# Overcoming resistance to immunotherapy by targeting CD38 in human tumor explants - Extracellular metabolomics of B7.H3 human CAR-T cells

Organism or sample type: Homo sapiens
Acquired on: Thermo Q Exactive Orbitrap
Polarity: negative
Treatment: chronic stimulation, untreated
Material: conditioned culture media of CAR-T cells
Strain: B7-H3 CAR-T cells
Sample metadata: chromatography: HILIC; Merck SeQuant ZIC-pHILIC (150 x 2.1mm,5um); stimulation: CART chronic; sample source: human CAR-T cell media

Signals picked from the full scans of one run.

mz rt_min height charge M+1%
713.702 18.09 6.1e5 - -
758.698 18.09 5.4e5 1 73
994.588 18.09 4.8e5 - -
622.764 18.09 4.8e5 - -
638.737 18.09 4.5e5 - -
702.712 18.09 4.1e5 - -
733.697 18.09 4.0e5 - -
744.702 18.09 3.4e5 - -
782.659 18.11 1.0e6 1 25
607.736 18.11 6.9e5 1 34
399.830 18.11 5.4e5 - -
202.940 18.11 4.3e5 - -
741.686 18.11 3.4e5 1 68
734.700 18.11 3.3e5 - -
206.928 18.11 3.2e5 - -
890.622 18.11 3.1e5 - -
532.771 18.13 1.1e6 - -
379.833 18.13 8.3e5 1 41
627.733 18.13 5.2e5 1 62
716.686 18.13 5.2e5 - -
425.330 18.13 3.8e5 - -
635.720 18.13 3.6e5 - -
721.689 18.13 3.5e5 - -
615.725 18.13 3.5e5 - -
718.685 18.13 2.9e5 - -
400.830 18.13 2.9e5 - -
774.673 18.13 2.8e5 - -
407.816 18.13 2.8e5 - -
156.952 18.15 2.9e6 - -
570.728 18.15 2.2e6 1 7
676.695 18.15 1.5e6 - -
440.802 18.15 1.4e6 1 44
610.722 18.15 1.2e6 - -
161.957 18.15 1.1e6 - -
490.779 18.15 1.1e6 - -
300.872 18.15 8.9e5 - -
798.633 18.15 6.5e5 - -
344.862 18.15 5.6e5 - -
904.598 18.15 5.2e5 - -
678.693 18.15 4.8e5 - -
410.834 18.15 4.7e5 - -
612.720 18.15 4.3e5 - -
343.828 18.15 4.1e5 - -
920.572 18.15 4.0e5 - -
668.706 18.15 3.5e5 - -
822.651 18.15 3.3e5 - -
800.632 18.15 3.0e5 - -
616.724 18.15 2.8e5 - -
732.660 18.15 2.8e5 - -
141.973 18.16 8.2e5 - -
426.808 18.16 5.2e5 - -
501.771 18.16 4.8e5 - -
404.826 18.16 4.0e5 - -
509.758 18.16 3.8e5 1 51
548.745 18.18 8.5e5 - -
238.897 18.18 4.6e5 - -
654.711 18.18 4.4e5 - -
814.607 18.18 3.2e5 - -
550.743 18.18 3.0e5 - -
504.755 18.20 2.2e6 - -
304.869 18.20 1.6e6 - -
480.737 18.20 1.3e6 - -
586.702 18.20 9.1e5 - -
506.754 18.20 6.7e5 - -
692.669 18.20 6.4e5 1 28
564.720 18.20 5.1e5 - -
442.782 18.20 4.6e5 - -
626.696 18.20 4.1e5 - -
282.887 18.20 3.8e5 - -
388.851 18.20 3.3e5 - -
670.684 18.20 3.0e5 - -
456.776 18.20 3.0e5 - -
398.792 18.22 2.9e6 1 4
358.799 18.22 2.8e6 - -
72.970 18.22 2.8e6 - -
344.823 18.22 2.1e6 - -
154.915 18.22 1.8e6 - -
320.843 18.22 1.1e6 - -
520.729 18.22 8.7e5 - -
216.915 18.22 7.8e5 - -
360.797 18.22 7.7e5 - -
414.766 18.22 6.9e5 - -
196.906 18.22 5.7e5 - -
97.984 18.22 5.6e5 - -
200.903 18.22 5.5e5 - -
119.001 18.22 5.2e5 - -
360.836 18.22 3.9e5 - -
482.735 18.22 3.9e5 - -
602.675 18.22 3.9e5 - -
260.905 18.22 3.6e5 - -
588.700 18.22 3.5e5 - -
522.727 18.22 3.1e5 - -
374.773 18.22 3.0e5 - -
177.931 18.24 4.1e5 - -
708.642 18.24 3.6e5 - -
292.827 18.26 1.1e6 - -
336.817 18.26 5.1e5 - -
294.825 18.26 2.9e5 - -
400.868 18.30 2.9e6 - -
456.834 18.30 2.8e6 - -
522.805 18.30 1.6e6 - -
424.828 18.30 1.4e6 1 23
202.952 18.30 1.2e6 - -
578.773 18.30 1.1e6 - -
644.746 18.30 1.0e6 - -
124.040 18.30 9.4e5 - -
371.846 18.30 8.8e5 - -
562.799 18.30 8.2e5 - -
408.854 18.30 7.6e5 - -
766.686 18.30 5.4e5 - -
872.651 18.30 4.4e5 - -
145.062 18.30 3.8e5 - -
72.970 18.36 1.7e6 - -
268.924 18.48 3.1e6 - -
334.896 18.48 3.1e6 - -
416.842 18.48 3.0e6 - -
350.870 18.48 3.0e6 1 4
400.868 18.48 2.4e6 - -
456.834 18.48 1.4e6 - -
294.903 18.48 1.2e6 - -
124.040 18.48 8.6e5 - -
522.805 18.48 8.5e5 - -
284.898 18.48 8.1e5 - -
202.952 18.48 6.7e5 - -
538.779 18.48 5.9e5 - -
363.860 18.48 4.1e5 - -
578.773 18.48 3.9e5 - -
424.828 18.48 3.7e5 - -
94.993 18.50 7.3e5 - -
94.993 18.77 8.9e5 - -
95.980 18.77 7.8e5 - -
96.970 18.81 5.0e5 - -
334.896 19.01 7.4e5 - -
400.868 19.01 4.1e5 - -
94.993 19.17 9.3e5 - -
683.270 19.19 1.3e6 1 30
94.993 19.25 1.0e6 - -
96.977 19.25 5.5e5 - -
130.087 19.27 7.5e5 - -
89.024 19.29 2.0e6 - -
95.980 19.29 7.7e5 - -
94.993 19.39 1.0e6 - -
96.977 19.39 5.5e5 - -
100.985 19.53 1.9e6 - -
101.024 19.53 1.2e6 - -
95.980 19.57 8.1e5 - -
94.993 19.67 1.1e6 - -
400.868 19.77 5.7e5 - -
128.035 19.81 1.3e6 - -
96.970 19.81 5.3e5 - -
